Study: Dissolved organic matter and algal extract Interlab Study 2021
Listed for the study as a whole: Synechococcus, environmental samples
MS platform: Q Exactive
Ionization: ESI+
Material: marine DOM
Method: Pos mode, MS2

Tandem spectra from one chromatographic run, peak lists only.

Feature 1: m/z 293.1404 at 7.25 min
[111.0456, 59]
[145.1028, 52]
[159.1185, 55]
[173.0980, 69]
[187.1137, 77]
[215.1093, 71]
[233.1185, 82]
[247.1352, 61]
[275.1320, 57]
[293.1445, 100]

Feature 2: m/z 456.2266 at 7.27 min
[59.0507, 92]
[83.0508, 45]
[95.0508, 40]
[107.0872, 40]
[109.0665, 50]
[131.0718, 100]
[343.1576, 44]
[361.1311, 44]
[361.1694, 42]
[421.1970, 52]

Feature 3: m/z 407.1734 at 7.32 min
[107.0871, 74]
[109.0663, 70]
[227.1090, 69]
[241.1252, 84]
[269.1202, 78]
[283.1357, 78]
[301.1468, 79]
[329.1417, 94]
[389.1589, 79]
[407.1699, 100]

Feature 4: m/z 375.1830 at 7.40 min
[107.0870, 45]
[109.0663, 44]
[119.0869, 45]
[255.1408, 45]
[269.1564, 49]
[297.1509, 50]
[315.1629, 50]
[329.1781, 57]
[357.1722, 64]
[375.1853, 100]

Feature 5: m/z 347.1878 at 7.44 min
[93.0715, 59]
[121.0664, 63]
[156.1038, 84]
[176.0758, 75]
[227.1102, 53]
[241.1252, 64]
[283.1732, 59]
[287.1326, 63]
[301.1841, 52]
[329.1792, 100]

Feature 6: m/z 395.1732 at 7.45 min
[119.0872, 65]
[215.1091, 72]
[229.1246, 77]
[257.1201, 80]
[271.1355, 75]
[285.1152, 68]
[299.1310, 70]
[317.1418, 100]
[345.1365, 65]
[377.1632, 83]

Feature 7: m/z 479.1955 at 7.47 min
[93.0715, 94]
[95.0508, 75]
[95.0872, 73]
[105.0716, 74]
[107.0872, 72]
[109.0664, 88]
[119.0871, 100]
[133.1029, 67]
[135.0820, 81]
[145.1029, 70]

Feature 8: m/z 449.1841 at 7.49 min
[69.0351, 80]
[83.0508, 74]
[95.0508, 72]
[107.0871, 70]
[109.0663, 80]
[119.0870, 71]
[133.1029, 73]
[159.0820, 72]
[288.2927, 100]
[449.1787, 86]

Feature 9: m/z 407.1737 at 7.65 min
[107.0872, 73]
[119.0871, 80]
[227.1097, 77]
[241.1252, 77]
[269.1210, 82]
[283.1366, 67]
[301.1476, 75]
[329.1427, 94]
[389.1584, 72]
[407.1699, 100]

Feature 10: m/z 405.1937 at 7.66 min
[81.0715, 51]
[93.0716, 58]
[107.0872, 58]
[109.0664, 56]
[119.0872, 61]
[133.1026, 57]
[214.1611, 100]
[215.1090, 83]
[327.1623, 61]
[387.1872, 58]

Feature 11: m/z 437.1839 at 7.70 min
[81.0715, 78]
[95.0872, 78]
[107.0870, 90]
[109.0664, 92]
[119.0871, 82]
[133.1027, 74]
[285.1152, 76]
[299.1308, 84]
[359.1521, 100]
[437.1819, 90]

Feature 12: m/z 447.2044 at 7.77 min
[81.0715, 66]
[93.0715, 73]
[95.0871, 80]
[107.0870, 80]
[109.0664, 67]
[119.0870, 74]
[123.0820, 77]
[133.1026, 71]
[135.0819, 64]
[216.1769, 100]

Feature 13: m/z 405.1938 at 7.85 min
[81.0715, 76]
[83.0507, 78]
[93.0715, 81]
[95.0872, 73]
[107.0871, 80]
[109.0663, 72]
[119.0871, 91]
[123.0820, 72]
[327.1623, 100]
[387.1861, 99]

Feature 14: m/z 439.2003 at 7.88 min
[83.0508, 64]
[93.0713, 67]
[104.1086, 71]
[107.0870, 73]
[109.0664, 73]
[123.0820, 67]
[135.0820, 74]
[184.0754, 100]
[241.1257, 65]
[283.1357, 66]

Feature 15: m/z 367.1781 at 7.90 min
[107.0871, 71]
[119.0871, 71]
[187.1138, 73]
[215.1088, 70]
[229.1246, 87]
[271.1357, 68]
[275.1305, 66]
[289.1461, 98]
[317.1418, 80]
[349.1678, 100]

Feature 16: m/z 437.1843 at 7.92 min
[83.0508, 82]
[93.0716, 86]
[95.0507, 81]
[107.0871, 98]
[109.0662, 92]
[119.0869, 81]
[299.1306, 81]
[313.1465, 82]
[359.1517, 81]
[437.1810, 100]

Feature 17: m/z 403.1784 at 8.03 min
[83.0508, 55]
[93.0715, 58]
[95.0872, 55]
[107.0872, 68]
[109.0664, 58]
[119.0870, 58]
[123.0820, 54]
[173.0981, 55]
[385.1626, 51]
[403.1767, 100]

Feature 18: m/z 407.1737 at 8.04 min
[107.0871, 91]
[109.0663, 81]
[119.0870, 81]
[227.1093, 84]
[241.1252, 91]
[269.1199, 86]
[283.1355, 84]
[329.1417, 93]
[329.1780, 88]
[407.1688, 100]

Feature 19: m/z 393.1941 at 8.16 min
[69.0351, 100]
[119.0871, 73]
[227.1098, 74]
[241.1256, 73]
[255.1415, 74]
[269.1572, 75]
[315.1635, 98]
[333.1745, 68]
[343.1591, 71]
[375.1857, 85]

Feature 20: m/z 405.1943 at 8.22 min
[93.0716, 59]
[95.0871, 49]
[107.0871, 50]
[109.0664, 47]
[119.0872, 48]
[123.0821, 49]
[327.1622, 73]
[345.1739, 48]
[387.1840, 64]
[405.1994, 100]

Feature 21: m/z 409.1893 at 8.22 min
[119.0872, 58]
[243.1409, 58]
[271.1360, 75]
[285.1517, 58]
[299.1310, 70]
[313.1463, 65]
[317.1419, 58]
[331.1576, 100]
[359.1523, 66]
[391.1772, 76]

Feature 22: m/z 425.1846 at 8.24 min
[107.0871, 100]
[109.0664, 90]
[173.0979, 89]
[227.1097, 88]
[269.1201, 95]
[287.1307, 88]
[315.1255, 100]
[347.1520, 100]
[365.1599, 99]
[425.1823, 93]

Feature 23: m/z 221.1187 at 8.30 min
[85.0311, 29]
[123.0820, 27]
[133.1027, 33]
[161.0978, 100]
[165.0564, 31]
[175.1136, 44]
[179.1086, 35]
[193.1243, 29]
[203.1087, 57]
[221.1178, 84]

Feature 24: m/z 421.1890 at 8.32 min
[83.0508, 67]
[93.0715, 83]
[95.0872, 73]
[107.0871, 81]
[109.0664, 72]
[119.0871, 74]
[255.1414, 68]
[283.1358, 86]
[343.1574, 100]
[421.1863, 99]

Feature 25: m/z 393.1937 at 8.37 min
[107.0872, 67]
[119.0872, 68]
[171.1187, 67]
[227.1095, 73]
[255.1409, 90]
[273.1515, 66]
[301.1468, 72]
[315.1626, 100]
[375.1843, 78]
[393.1992, 92]

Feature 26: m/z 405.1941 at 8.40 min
[107.0871, 58]
[109.0664, 68]
[119.0871, 66]
[121.1028, 57]
[267.1407, 60]
[299.1674, 58]
[327.1622, 79]
[345.1733, 68]
[387.1837, 71]
[405.2000, 100]

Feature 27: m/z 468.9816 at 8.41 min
[109.0664, 1]
[146.0740, 1]
[168.0070, 2]
[169.0151, 18]
[174.0695, 35]
[175.0772, 12]
[186.0180, 4]
[300.9753, 2]
[326.9547, 2]
[468.9834, 100]

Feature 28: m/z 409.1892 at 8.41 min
[107.0872, 71]
[109.0664, 71]
[229.1250, 78]
[257.1199, 74]
[271.1359, 100]
[299.1309, 89]
[313.1466, 95]
[331.1575, 93]
[359.1523, 81]
[391.1772, 71]

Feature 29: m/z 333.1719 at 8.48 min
[70.0667, 54]
[157.1028, 37]
[171.1184, 35]
[227.1094, 36]
[227.1451, 38]
[255.1423, 38]
[273.1516, 45]
[287.1674, 57]
[315.1624, 54]
[333.1731, 100]

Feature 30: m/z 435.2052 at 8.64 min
[81.0715, 81]
[93.0715, 81]
[95.0872, 85]
[107.0871, 77]
[109.0665, 100]
[119.0871, 79]
[121.1029, 81]
[135.0821, 74]
[357.1747, 81]
[417.1935, 91]

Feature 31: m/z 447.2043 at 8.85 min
[81.0715, 91]
[93.0714, 85]
[95.0871, 87]
[107.0870, 94]
[109.0665, 95]
[119.0871, 89]
[121.1028, 100]
[123.0822, 82]
[133.1028, 81]
[135.0819, 79]

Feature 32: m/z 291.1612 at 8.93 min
[106.0879, 36]
[157.1028, 37]
[171.1186, 40]
[217.1245, 40]
[231.1039, 59]
[231.1400, 59]
[245.1562, 63]
[272.2882, 37]
[273.1514, 50]
[291.1622, 100]

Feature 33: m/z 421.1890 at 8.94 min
[81.0715, 97]
[95.0871, 99]
[105.0714, 89]
[107.0871, 92]
[119.0871, 100]
[121.1028, 89]
[123.0819, 91]
[241.1252, 90]
[343.1574, 98]
[421.1856, 97]

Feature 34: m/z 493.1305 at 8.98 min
[79.0558, 81]
[91.0558, 67]
[93.0715, 86]
[95.0872, 75]
[105.0715, 100]
[109.0664, 77]
[117.0715, 90]
[119.0872, 70]
[133.1028, 73]
[493.1315, 81]

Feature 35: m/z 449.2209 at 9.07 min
[81.0715, 85]
[93.0715, 75]
[95.0871, 91]
[107.0871, 100]
[109.0665, 93]
[109.1028, 76]
[119.0871, 100]
[121.1026, 71]
[123.0822, 69]
[161.0979, 68]

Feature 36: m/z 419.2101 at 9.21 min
[81.0715, 90]
[93.0715, 85]
[95.0872, 84]
[107.0871, 96]
[109.0664, 87]
[119.0872, 89]
[121.1027, 79]
[133.1025, 100]
[301.9029, 92]
[341.1779, 77]

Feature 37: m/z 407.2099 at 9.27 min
[81.0714, 80]
[95.0871, 100]
[107.0871, 91]
[109.0665, 96]
[119.0872, 97]
[121.1027, 78]
[123.0822, 75]
[133.1027, 77]
[269.1564, 76]
[329.1784, 83]

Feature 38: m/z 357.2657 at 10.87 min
[69.0715, 67]
[81.0715, 81]
[95.0871, 85]
[109.1028, 100]
[121.1027, 52]
[123.1184, 48]
[279.2344, 52]
[289.2189, 62]
[307.2291, 72]
[357.2641, 76]

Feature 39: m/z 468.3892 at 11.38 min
[57.0710, 3]
[89.0606, 100]
[95.0863, 3]
[107.0710, 3]
[133.0864, 59]
[177.1127, 18]
[195.1231, 4]
[239.1491, 4]
[283.1758, 48]
[284.1792, 3]

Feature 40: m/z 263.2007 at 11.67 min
[81.0709, 22]
[95.0864, 25]
[107.0863, 23]
[109.1019, 22]
[121.1019, 23]
[203.1435, 24]
[207.1363, 27]
[231.1388, 31]
[235.2062, 23]
[263.2009, 100]

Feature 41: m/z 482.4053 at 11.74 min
[57.0710, 2]
[89.0607, 100]
[107.0711, 3]
[130.0869, 2]
[133.0865, 58]
[177.1128, 17]
[195.1234, 4]
[239.1491, 4]
[283.1760, 45]
[284.1794, 3]

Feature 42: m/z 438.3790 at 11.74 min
[57.0710, 4]
[71.0866, 4]
[89.0607, 100]
[107.0711, 4]
[133.0864, 63]
[151.0970, 6]
[177.1127, 10]
[195.1233, 5]
[239.1496, 63]
[240.1530, 4]

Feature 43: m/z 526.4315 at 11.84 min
[57.0710, 4]
[71.0867, 4]
[89.0607, 100]
[107.0712, 3]
[133.0865, 70]
[177.1128, 19]
[239.1489, 3]
[283.1760, 4]
[327.2023, 37]
[328.2058, 3]

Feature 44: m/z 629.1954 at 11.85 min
[89.0606, 35]
[91.0583, 100]
[223.0644, 47]
[225.0433, 31]
[285.0105, 51]
[299.0624, 48]
[355.0709, 76]
[356.0715, 39]
[359.0294, 24]
[371.1023, 24]

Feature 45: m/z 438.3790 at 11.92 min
[57.0710, 3]
[89.0606, 100]
[107.0711, 4]
[133.0864, 66]
[134.0898, 3]
[151.0970, 6]
[177.1127, 11]
[195.1232, 5]
[239.1495, 67]
[240.1528, 5]

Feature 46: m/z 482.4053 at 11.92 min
[57.0710, 2]
[87.0450, 2]
[89.0606, 100]
[107.0711, 3]
[133.0864, 61]
[177.1127, 19]
[195.1233, 4]
[239.1494, 4]
[283.1760, 50]
[284.1794, 3]

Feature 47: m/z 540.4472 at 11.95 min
[89.0607, 100]
[95.0865, 4]
[107.0712, 4]
[109.1022, 4]
[133.0865, 71]
[177.1129, 19]
[221.1382, 3]
[239.1489, 4]
[283.1760, 4]
[327.2023, 41]

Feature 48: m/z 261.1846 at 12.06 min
[95.0862, 17]
[121.1016, 17]
[133.1015, 17]
[145.1017, 19]
[159.1172, 21]
[187.1482, 16]
[201.1279, 20]
[229.1225, 18]
[243.1753, 20]
[261.1855, 100]

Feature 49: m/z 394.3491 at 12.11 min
[57.0705, 4]
[71.0860, 3]
[89.0599, 99]
[90.0632, 2]
[107.0701, 11]
[133.0853, 51]
[151.0957, 9]
[177.1113, 9]
[195.1217, 100]
[196.1250, 5]

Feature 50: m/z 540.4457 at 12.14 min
[71.0863, 3]
[87.0446, 3]
[89.0602, 100]
[107.0704, 4]
[133.0858, 65]
[177.1119, 17]
[239.1479, 3]
[283.1749, 3]
[327.2006, 38]
[328.2037, 3]

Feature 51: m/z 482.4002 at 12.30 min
[57.0705, 4]
[71.0860, 3]
[81.0701, 4]
[89.0599, 100]
[95.0856, 5]
[109.1010, 5]
[133.0853, 54]
[177.1113, 18]
[239.1471, 5]
[283.1735, 44]

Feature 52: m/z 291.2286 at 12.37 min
[69.0703, 35]
[81.0701, 31]
[93.0697, 33]
[95.0854, 36]
[107.0851, 31]
[109.1007, 41]
[121.1005, 34]
[259.1674, 32]
[263.1987, 36]
[291.2297, 100]

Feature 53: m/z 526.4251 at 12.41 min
[57.0704, 5]
[69.0703, 5]
[81.0698, 4]
[89.0597, 100]
[95.0855, 7]
[107.0850, 4]
[109.1007, 6]
[133.0850, 65]
[177.1109, 17]
[327.1985, 33]

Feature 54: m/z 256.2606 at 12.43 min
[57.0704, 4]
[83.0604, 5]
[91.0324, 4]
[93.0281, 4]
[95.0854, 4]
[198.0793, 36]
[199.0824, 71]
[200.0747, 100]
[201.0781, 8]
[256.2613, 28]

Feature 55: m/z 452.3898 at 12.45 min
[57.0703, 4]
[89.0596, 100]
[107.0698, 4]
[133.0849, 66]
[134.0884, 3]
[151.0953, 6]
[177.1106, 11]
[195.1210, 5]
[239.1467, 65]
[240.1503, 5]

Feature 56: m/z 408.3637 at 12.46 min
[57.0704, 5]
[71.0858, 5]
[87.0442, 4]
[89.0597, 100]
[107.0699, 11]
[133.0850, 47]
[151.0955, 8]
[177.1110, 8]
[195.1213, 85]
[196.1246, 4]

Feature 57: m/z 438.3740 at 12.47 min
[57.0704, 4]
[89.0597, 100]
[95.0856, 4]
[107.0699, 5]
[133.0851, 64]
[151.0954, 6]
[177.1111, 10]
[195.1211, 4]
[239.1471, 69]
[240.1505, 5]

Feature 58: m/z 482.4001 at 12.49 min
[57.0704, 4]
[81.0700, 4]
[89.0597, 100]
[95.0853, 5]
[109.1008, 5]
[133.0850, 61]
[177.1109, 22]
[195.1213, 4]
[239.1462, 4]
[283.1729, 55]

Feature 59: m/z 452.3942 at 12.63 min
[57.0710, 3]
[89.0605, 100]
[95.0863, 3]
[107.0709, 4]
[133.0863, 62]
[151.0970, 5]
[177.1125, 10]
[195.1231, 4]
[239.1493, 63]
[240.1528, 4]

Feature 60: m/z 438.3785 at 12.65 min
[57.0709, 5]
[89.0605, 100]
[95.0863, 4]
[107.0711, 5]
[133.0862, 59]
[151.0969, 7]
[177.1125, 9]
[195.1231, 5]
[239.1491, 64]
[240.1524, 4]

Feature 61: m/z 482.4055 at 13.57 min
[69.0708, 4]
[89.0606, 100]
[95.0864, 5]
[107.0712, 4]
[109.1019, 4]
[133.0864, 57]
[163.0761, 6]
[177.1127, 19]
[195.1236, 4]
[283.1759, 46]

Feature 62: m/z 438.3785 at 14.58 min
[57.0710, 4]
[89.0605, 100]
[95.0862, 4]
[107.0710, 4]
[133.0863, 67]
[151.0969, 6]
[177.1127, 10]
[195.1232, 6]
[239.1493, 74]
[240.1529, 5]

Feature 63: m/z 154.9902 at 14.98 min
[72.9382, 54]
[90.9486, 52]
[108.9590, 22]
[113.9644, 100]
[114.9662, 2]
[131.9747, 79]
[132.9771, 2]
[154.9906, 6]

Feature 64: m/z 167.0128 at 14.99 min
[84.9607, 100]
[102.9491, 7]
[102.9711, 33]
[118.9438, 6]
[120.9815, 26]
[140.9518, 14]
[142.9677, 18]
[143.9677, 6]
[143.9973, 7]
[144.9833, 6]

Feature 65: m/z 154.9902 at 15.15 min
[72.9382, 56]
[90.9487, 56]
[108.9591, 23]
[113.9645, 100]
[114.9664, 2]
[130.9825, 3]
[131.9748, 80]
[132.9772, 3]
[154.9907, 4]

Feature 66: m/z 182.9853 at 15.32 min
[56.9434, 7]
[72.9382, 27]
[90.9486, 27]
[108.9591, 11]
[113.9644, 100]
[125.9617, 4]
[131.9748, 79]
[141.9592, 15]
[148.9776, 7]
[159.9697, 33]

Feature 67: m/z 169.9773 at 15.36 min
[81.0710, 8]
[88.9694, 11]
[97.0086, 26]
[109.0656, 8]
[120.0244, 14]
[128.9514, 60]
[130.0085, 9]
[146.9620, 100]
[146.9801, 13]
[148.0190, 28]

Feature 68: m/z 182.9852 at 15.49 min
[56.9434, 7]
[72.9382, 26]
[90.9486, 26]
[108.9590, 10]
[113.9644, 100]
[125.9616, 4]
[131.9748, 77]
[141.9591, 16]
[148.9776, 7]
[159.9697, 32]

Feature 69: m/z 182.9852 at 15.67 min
[56.9434, 7]
[72.9382, 27]
[90.9486, 26]
[108.9591, 12]
[113.9644, 100]
[123.0812, 4]
[131.9748, 82]
[141.9592, 16]
[148.9776, 7]
[159.9697, 34]

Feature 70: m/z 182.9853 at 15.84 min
[56.9434, 7]
[72.9382, 28]
[90.9487, 26]
[108.9591, 10]
[113.9645, 100]
[123.0812, 5]
[131.9749, 78]
[141.9593, 15]
[148.9776, 7]
[159.9698, 32]

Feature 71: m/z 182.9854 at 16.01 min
[56.9434, 7]
[72.9382, 26]
[90.9486, 27]
[108.9591, 10]
[113.9644, 100]
[123.0811, 5]
[131.9748, 78]
[141.9592, 17]
[148.9775, 7]
[159.9697, 31]

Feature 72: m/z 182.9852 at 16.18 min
[56.9434, 7]
[72.9382, 26]
[90.9487, 26]
[108.9591, 11]
[113.9645, 100]
[123.0812, 6]
[131.9749, 78]
[141.9592, 16]
[148.9777, 7]
[159.9698, 31]

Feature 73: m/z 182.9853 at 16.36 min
[56.9434, 7]
[72.9382, 26]
[90.9486, 25]
[108.9591, 11]
[113.9645, 100]
[123.0810, 6]
[131.9749, 78]
[141.9592, 15]
[148.9777, 7]
[159.9697, 32]

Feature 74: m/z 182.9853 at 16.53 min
[56.9434, 6]
[72.9382, 27]
[90.9487, 26]
[108.9591, 11]
[113.9645, 100]
[123.0812, 5]
[131.9749, 78]
[141.9593, 16]
[148.9777, 7]
[159.9698, 32]

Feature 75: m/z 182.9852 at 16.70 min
[56.9434, 7]
[72.9382, 29]
[90.9486, 25]
[108.9590, 10]
[113.9645, 100]
[123.0812, 5]
[131.9748, 73]
[141.9592, 14]
[148.9777, 7]
[159.9697, 29]

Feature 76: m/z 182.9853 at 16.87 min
[56.9434, 6]
[72.9382, 26]
[90.9486, 25]
[108.9591, 10]
[113.9645, 100]
[123.0812, 5]
[131.9749, 76]
[141.9592, 16]
[148.9777, 7]
[159.9698, 30]
